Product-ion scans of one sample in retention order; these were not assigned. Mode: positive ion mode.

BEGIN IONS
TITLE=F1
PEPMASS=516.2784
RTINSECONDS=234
168.063 100
331.031 55
349.053 24
350.014 28
366.102 27
403.946 18
458.116 18
473.937 18
480.152 19
488.164 18
488.838 25
497.076 24
498.177 25
500.121 18
END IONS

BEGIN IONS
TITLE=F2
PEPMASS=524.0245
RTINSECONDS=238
331.029 29
333.117 18
348.079 39
349.016 38
350.090 57
364.089 19
366.103 26
477.126 33
479.056 22
488.021 36
503.963 21
504.978 20
506.076 100
506.997 33
END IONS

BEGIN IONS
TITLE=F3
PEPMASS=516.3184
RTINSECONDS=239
367.022 51
441.913 57
461.132 59
471.209 61
472.034 63
482.915 52
485.036 61
487.063 58
488.069 60
489.853 56
497.045 51
498.881 100
499.227 79
500.218 59
END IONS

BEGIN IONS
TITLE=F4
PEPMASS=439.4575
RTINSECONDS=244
169.115 14
240.122 30
241.144 4
257.117 25
271.173 9
350.181 7
368.224 4
393.162 4
394.199 7
411.207 100
412.198 22
421.220 41
422.186 7
END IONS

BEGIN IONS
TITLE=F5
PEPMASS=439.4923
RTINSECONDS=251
169.129 16
240.075 36
241.102 5
257.108 23
271.127 7
350.192 6
368.185 5
393.198 6
394.210 7
396.166 5
411.218 100
412.219 28
421.188 40
422.157 13
END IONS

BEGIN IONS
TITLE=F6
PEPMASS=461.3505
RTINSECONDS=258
262.069 5
415.188 21
416.199 6
425.115 8
433.183 100
434.202 21
443.156 41
444.189 7
END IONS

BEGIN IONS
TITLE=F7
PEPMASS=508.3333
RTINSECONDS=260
315.097 23
316.107 28
332.074 25
334.138 36
348.024 28
348.988 39
366.035 34
446.033 15
463.027 23
464.100 14
472.043 32
473.008 17
490.100 100
491.022 31
END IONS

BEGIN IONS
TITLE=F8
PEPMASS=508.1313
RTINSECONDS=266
313.961 32
330.089 27
347.964 35
365.078 37
445.099 34
462.170 33
463.154 70
464.078 48
471.040 31
472.017 47
480.100 67
489.090 93
489.997 100
490.953 65
END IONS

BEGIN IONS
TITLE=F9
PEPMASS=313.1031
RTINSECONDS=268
223.058 4
251.081 24
268.104 7
284.086 29
285.080 100
286.107 21
END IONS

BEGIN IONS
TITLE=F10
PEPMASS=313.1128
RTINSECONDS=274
149.022 8
173.057 9
228.177 10
239.170 10
251.047 49
268.092 10
269.061 14
283.995 31
285.107 100
285.804 9
286.107 16
293.294 9
295.100 15
296.090 15
END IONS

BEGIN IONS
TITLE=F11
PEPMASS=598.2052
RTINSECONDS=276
250.081 31
536.021 20
540.927 24
554.048 63
562.008 24
568.945 100
569.936 30
570.966 36
571.963 23
578.930 33
580.014 42
580.844 22
582.041 27
582.727 18
END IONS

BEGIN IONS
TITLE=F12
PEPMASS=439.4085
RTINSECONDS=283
169.074 19
240.091 26
309.003 15
324.159 25
326.076 13
391.941 16
393.928 24
411.222 100
414.913 14
420.019 33
421.176 49
422.157 27
422.900 17
423.212 13
END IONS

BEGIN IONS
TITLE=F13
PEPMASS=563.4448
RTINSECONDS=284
351.089 24
379.996 25
418.964 29
471.008 23
517.051 36
518.856 25
528.969 46
533.231 27
534.323 23
543.882 56
544.136 22
545.041 100
546.024 32
547.004 70
END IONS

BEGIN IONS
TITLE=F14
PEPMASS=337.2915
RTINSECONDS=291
132.135 6
133.131 5
192.041 5
203.068 6
207.083 22
217.045 7
221.158 6
222.106 71
223.095 9
277.059 17
291.109 9
305.069 6
319.084 100
320.076 19
END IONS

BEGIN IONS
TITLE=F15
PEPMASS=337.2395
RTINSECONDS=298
132.068 7
133.084 5
190.075 4
192.068 5
203.038 4
207.073 26
208.036 5
217.098 6
222.044 88
223.066 8
277.049 16
291.089 9
319.064 100
320.113 14
END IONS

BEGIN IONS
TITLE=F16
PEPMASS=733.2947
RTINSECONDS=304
277.018 9
305.005 18
306.087 7
314.987 16
332.901 9
351.045 100
352.059 16
525.053 18
668.947 9
686.984 22
687.994 12
697.059 14
715.034 39
716.115 9
END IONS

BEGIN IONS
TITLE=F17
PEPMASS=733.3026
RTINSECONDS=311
351.056 42
422.001 31
525.096 35
539.985 24
650.182 26
656.010 35
671.062 29
689.880 24
713.088 34
713.949 37
714.178 38
714.963 100
715.354 46
715.962 50
END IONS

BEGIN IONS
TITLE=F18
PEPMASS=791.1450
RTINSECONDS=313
407.000 100
408.082 18
681.585 7
694.810 10
702.366 8
728.125 12
729.078 8
744.929 9
745.975 10
757.243 9
771.101 21
771.980 15
772.959 10
773.937 12
END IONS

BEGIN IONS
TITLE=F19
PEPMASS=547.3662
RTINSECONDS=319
292.997 30
319.034 92
321.069 59
347.004 100
364.985 39
473.046 20
487.007 24
493.026 36
494.062 26
511.004 28
528.007 25
529.036 48
530.027 28
531.008 32
END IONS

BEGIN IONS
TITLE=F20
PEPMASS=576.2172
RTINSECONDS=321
321.096 8
473.099 8
513.163 8
516.075 8
528.992 19
531.006 10
538.955 14
540.057 8
541.052 8
557.011 100
557.970 54
558.956 19
559.175 12
560.033 14
END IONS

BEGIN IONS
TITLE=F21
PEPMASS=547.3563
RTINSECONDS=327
265.074 5
319.027 9
320.040 4
321.069 8
346.986 8
364.997 6
427.093 6
473.009 9
493.060 12
511.007 8
528.131 5
529.013 100
530.004 37
531.082 8
END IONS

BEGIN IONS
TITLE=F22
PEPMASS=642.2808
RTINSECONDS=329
196.112 10
379.012 11
449.087 100
594.932 10
595.780 10
596.070 12
597.962 15
599.902 34
600.857 14
608.961 11
623.065 38
624.098 38
625.124 19
626.028 46
END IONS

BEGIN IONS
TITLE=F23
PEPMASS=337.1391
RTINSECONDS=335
132.094 8
190.050 5
203.085 7
207.067 29
217.057 7
221.065 5
222.050 66
223.092 6
277.015 13
291.077 12
304.076 5
305.032 11
319.080 100
320.090 12
END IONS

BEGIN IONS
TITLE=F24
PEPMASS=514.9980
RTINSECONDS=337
159.025 49
356.999 87
358.028 23
423.928 12
451.032 16
468.935 16
470.069 12
478.959 23
481.026 13
487.045 31
496.066 30
497.004 100
497.997 36
499.015 16
END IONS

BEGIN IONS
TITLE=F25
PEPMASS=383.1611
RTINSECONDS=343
175.047 33
191.005 43
203.026 20
291.078 9
319.012 82
320.018 22
321.009 7
335.018 40
336.049 15
337.008 19
347.008 100
347.990 12
364.027 7
365.010 27
END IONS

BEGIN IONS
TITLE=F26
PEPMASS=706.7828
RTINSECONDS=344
357.050 5
371.161 8
380.306 13
398.326 50
399.326 22
400.307 6
560.341 100
561.303 55
561.469 7
562.371 24
645.054 7
657.220 6
671.336 7
687.041 11
END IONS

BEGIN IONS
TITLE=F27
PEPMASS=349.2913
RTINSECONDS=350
159.055 8
160.071 5
171.035 10
175.062 22
187.039 33
203.030 5
303.023 17
304.026 6
321.057 22
331.029 100
332.015 26
END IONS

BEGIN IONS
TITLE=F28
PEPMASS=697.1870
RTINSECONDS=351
318.992 14
349.038 14
493.058 25
505.027 42
506.033 22
507.011 13
521.003 37
522.019 19
523.035 58
574.995 15
660.966 25
678.039 19
678.988 100
679.991 48
END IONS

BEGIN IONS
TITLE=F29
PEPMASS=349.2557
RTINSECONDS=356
159.042 11
160.069 4
171.033 11
175.052 15
187.027 27
189.037 5
203.016 5
303.039 19
304.024 5
321.044 21
322.046 6
331.019 100
331.985 21
END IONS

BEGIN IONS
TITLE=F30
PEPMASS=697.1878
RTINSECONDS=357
331.074 8
359.087 100
360.095 15
505.040 16
507.070 5
521.025 11
522.004 6
523.024 17
574.949 7
660.997 8
662.003 6
678.090 9
678.990 25
680.040 14
END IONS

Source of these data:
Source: Fungi
Acquired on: amaZon X
Preparation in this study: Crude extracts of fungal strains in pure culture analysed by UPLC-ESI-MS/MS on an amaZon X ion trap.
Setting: root endosphere isolate
Method: UPLC-ESI-MS/MS, amaZon X
Material: crude extract of pure fungal culture
Study: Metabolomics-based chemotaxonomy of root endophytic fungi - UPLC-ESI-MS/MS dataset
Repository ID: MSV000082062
